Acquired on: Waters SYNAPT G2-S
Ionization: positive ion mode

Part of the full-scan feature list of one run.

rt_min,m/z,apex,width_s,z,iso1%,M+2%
2.52,250.073,4.9e2,7,-,-,-
2.52,104.998,3.9e2,5,-,-,-
2.53,161.041,7.9e2,6,-,-,-
2.53,874.247,5.8e2,2,-,-,-
2.54,386.317,7.1e2,2,-,-,-
2.54,263.100,7.5e2,13,-,-,-
2.54,686.195,4.4e2,3,-,-,-
2.54,237.052,4.0e2,2,-,-,-
2.54,246.247,4.6e2,6,-,-,-
2.54,139.999,4.0e2,5,-,-,-
2.54,297.141,3.8e2,10,-,-,-
2.55,407.837,5.2e2,7,-,-,-
2.55,950.270,5.0e2,5,-,-,-
2.57,265.046,5.2e2,10,-,-,-
2.57,349.105,5.8e2,6,-,-,-
2.57,1095.286,5.7e2,3,-,-,-
2.57,427.074,4.1e2,2,-,-,-
2.57,1056.261,3.9e2,1,-,-,-
2.57,133.029,7.0e2,1,-,-,-
2.57,279.134,3.9e2,4,-,-,-
2.57,687.179,3.8e2,1,-,-,-
2.58,141.034,7.7e2,11,-,-,-
2.58,455.109,4.2e2,5,-,-,-
2.58,486.488,3.8e2,1,-,-,-
2.58,71.048,4.1e2,12,-,-,-
2.60,874.253,6.6e2,3,-,-,-
2.63,687.183,4.8e2,7,-,-,-
2.63,279.131,5.3e2,6,-,-,-
2.63,1055.290,4.0e2,4,-,-,-
2.63,1128.281,4.3e2,1,-,-,-
2.64,334.330,4.8e2,4,-,-,-
2.65,1129.283,5.2e2,2,-,-,-
2.65,1096.311,6.0e2,1,-,-,-
2.65,873.261,3.8e2,5,-,-,-
2.65,361.086,4.7e2,10,-,-,-
2.65,250.077,4.7e2,3,-,-,-
2.67,1056.286,6.6e2,3,-,-,-
2.67,1171.314,7.5e2,3,-,-,-
2.67,875.258,6.9e2,2,-,-,-
2.68,947.277,7.3e2,3,-,-,-
2.68,1131.290,5.6e2,3,-,-,-
2.68,687.192,4.6e2,3,-,-,-
2.68,1169.326,4.2e2,2,-,-,-
2.68,163.039,4.2e2,2,-,-,-
2.68,514.529,6.3e2,2,-,-,-
2.68,536.147,3.6e2,2,-,-,-
2.68,950.260,5.6e2,9,-,-,-
2.68,237.055,3.7e2,5,-,-,-
2.69,909.239,7.1e2,4,-,-,-
2.69,1129.305,5.3e2,2,-,-,-
2.70,686.177,5.9e2,1,-,-,-
2.70,1024.269,5.3e2,2,-,-,-
2.70,1172.314,5.2e2,11,-,-,-
2.70,411.104,4.0e2,8,-,-,-
2.71,78.984,8.4e2,2,-,-,-
2.71,910.238,3.7e2,3,-,-,-
2.71,1170.311,7.1e2,5,-,-,-
2.71,612.171,5.3e2,2,-,-,-
2.71,284.325,4.5e2,3,-,-,-
2.71,1096.311,7.6e2,2,-,-,-
2.71,836.218,4.7e2,4,-,-,-
2.71,687.191,3.8e2,2,-,-,-
2.72,983.263,8.2e2,1,-,-,-
2.72,1132.290,6.4e2,3,-,-,-
2.73,875.253,7.0e2,6,-,-,-
2.73,836.229,3.8e2,1,-,-,-
2.73,236.054,4.5e2,4,-,-,-
2.74,1099.293,5.3e2,2,-,-,-
2.74,1025.287,3.7e2,5,-,-,-
2.74,1055.288,8.1e2,4,-,-,-
2.74,161.041,4.6e2,2,-,-,-
2.74,1025.278,4.6e2,19,-,-,-
2.75,835.224,7.8e2,4,-,-,-
2.77,984.266,3.7e2,3,-,-,-
2.79,1024.287,7.7e2,4,-,-,-
2.79,1057.284,5.4e2,4,-,-,-
2.80,687.192,4.5e2,4,-,-,-
2.81,836.223,4.1e2,5,-,-,-
2.82,949.255,7.1e2,2,-,-,-
2.82,800.235,4.6e2,5,1,82,-
2.86,875.254,7.0e2,4,-,-,-
2.88,361.085,4.4e2,4,-,-,-
2.88,984.243,3.7e2,5,-,-,-
2.88,1022.269,6.5e2,2,-,-,-
2.88,909.229,5.7e2,3,-,-,-
2.88,515.531,4.5e2,2,-,-,-
2.89,487.495,4.6e2,3,-,-,-
2.89,279.129,3.8e2,2,-,-,-
2.90,152.115,4.4e2,3,-,-,-
2.90,230.242,4.2e2,2,-,-,-
2.90,1058.273,6.9e2,2,-,-,-
2.91,800.236,5.4e2,4,-,-,-
2.91,1024.291,5.0e2,2,-,-,-
2.91,1132.283,5.4e2,3,-,-,-
2.91,910.243,3.9e2,4,-,-,-
2.92,537.152,5.6e2,5,-,-,-
2.92,427.069,4.2e2,5,-,-,-
2.92,103.019,3.9e2,3,-,-,-
2.94,876.244,6.4e2,9,-,-,-
2.99,515.525,7.6e2,16,-,-,-
2.99,129.034,7.0e2,2,-,-,-
2.99,1132.290,5.5e2,6,-,-,-
3.00,92.999,6.0e2,6,-,-,-
3.00,1170.327,5.9e2,2,-,-,-
3.00,710.190,4.5e2,2,-,-,-
3.00,876.244,5.8e2,3,-,-,-
3.00,427.074,4.1e2,1,-,-,-
3.01,910.231,5.7e2,7,-,-,-
3.01,459.465,5.3e2,14,-,-,-
3.01,836.217,5.2e2,9,-,-,-
3.01,983.246,8.6e2,1,-,-,-
3.01,113.003,5.8e2,4,-,-,-
3.01,129.034,5.4e2,13,-,-,-
3.01,240.263,5.3e2,19,-,-,-
3.01,1057.279,7.6e2,1,1,78,-
3.01,1023.266,5.2e2,3,-,-,-
3.02,411.102,4.0e2,4,-,-,-
3.02,1169.314,8.3e2,5,-,-,-
3.02,538.154,5.2e2,2,-,-,-
3.04,308.986,4.2e2,10,-,-,-
3.05,253.029,5.9e2,5,-,-,-
3.05,751.214,3.9e2,10,-,-,-
3.08,801.231,6.9e2,7,-,-,-
3.08,1172.322,6.8e2,4,-,-,-
3.08,242.279,5.3e2,20,-,-,-
3.11,876.245,7.2e2,9,-,-,-
3.11,253.026,6.9e2,7,-,-,-
3.11,800.238,4.3e2,5,-,-,-
3.11,909.246,6.9e2,4,-,-,-
3.11,910.242,6.4e2,9,1,35,-
3.11,1058.268,4.6e2,8,-,-,-
3.11,308.986,4.1e2,6,-,-,-
3.11,1128.305,4.1e2,5,-,-,-
3.11,81.069,3.9e2,2,-,-,-
3.13,1169.327,4.6e2,7,-,-,-
3.13,230.100,4.6e2,4,-,-,-
3.14,161.042,7.0e2,4,-,-,-
3.14,411.102,4.1e2,2,-,-,-
3.17,801.233,7.2e2,2,-,-,-
3.17,1130.302,6.7e2,2,-,-,-
3.17,762.202,6.4e2,10,-,-,-
3.17,1169.316,6.7e2,5,-,-,-
3.18,252.026,4.0e2,3,-,-,-
3.19,1098.306,6.4e2,8,-,-,-
3.19,910.232,5.1e2,4,1,29,-
3.19,949.245,4.3e2,2,-,-,-
3.19,949.272,7.6e2,2,-,-,-
3.20,688.186,6.4e2,7,-,-,-
3.20,133.029,4.5e2,6,-,-,-
3.21,427.075,5.0e2,4,-,-,-
3.21,1128.298,8.2e2,3,-,-,-
3.21,909.230,7.4e2,2,-,-,-
3.21,1131.291,7.3e2,18,-,-,-
3.22,550.616,4.8e2,3,-,-,-
3.22,308.986,4.4e2,2,-,-,-
3.22,551.619,4.3e2,2,-,-,-
3.23,217.046,4.6e2,1,-,-,-
3.23,250.073,4.5e2,1,-,-,-
3.24,800.240,4.0e2,2,-,-,-
3.24,762.200,6.8e2,10,-,-,-
3.24,104.998,3.9e2,9,-,-,-
3.25,252.029,6.0e2,6,-,-,-
3.25,1055.286,8.6e2,3,-,-,-
3.25,613.168,6.8e2,9,-,-,-
3.25,115.019,6.7e2,15,-,-,-
3.25,1172.314,6.0e2,6,1,55,-
3.25,1132.287,5.1e2,9,-,-,-
3.25,1024.268,4.3e2,3,-,-,-
3.25,515.526,8.6e2,6,-,-,-
3.25,141.034,7.8e2,5,-,-,-
3.25,427.074,5.5e2,2,-,-,-
3.25,230.242,4.7e2,2,-,-,-
3.25,313.031,3.6e2,5,-,-,-
3.27,951.266,4.2e2,2,1,53,-
3.27,411.104,4.0e2,10,-,-,-
3.27,1099.298,4.0e2,13,-,-,-
3.28,614.165,4.1e2,7,-,-,-
3.28,152.115,4.0e2,12,-,-,-
3.34,240.264,7.1e2,15,-,-,-
3.34,835.208,4.5e2,7,-,-,-
3.34,802.229,3.8e2,6,-,-,-
3.35,486.495,8.2e2,9,-,-,-
3.35,252.034,5.7e2,2,-,-,-
3.35,537.154,8.7e2,34,-,-,-
3.35,1171.304,4.6e2,5,-,-,-
3.37,1057.281,3.7e2,2,-,-,-
3.38,281.045,4.3e2,2,-,-,-
3.38,1024.279,8.3e2,9,1,56,-
3.38,835.226,7.5e2,5,-,-,-
3.39,463.096,7.5e2,13,-,-,-
3.39,909.222,3.9e2,4,-,-,-
3.39,258.275,6.3e2,1,-,-,-
3.39,836.227,4.0e2,4,-,-,-
3.39,129.035,3.7e2,5,-,-,-
3.40,762.202,8.0e2,6,-,-,-
3.40,873.260,6.9e2,2,-,-,-
3.40,107.015,4.3e2,1,-,-,-
3.41,253.028,8.5e2,5,-,-,-
3.41,459.465,6.5e2,24,-,-,-
3.41,1096.310,6.3e2,1,-,-,-
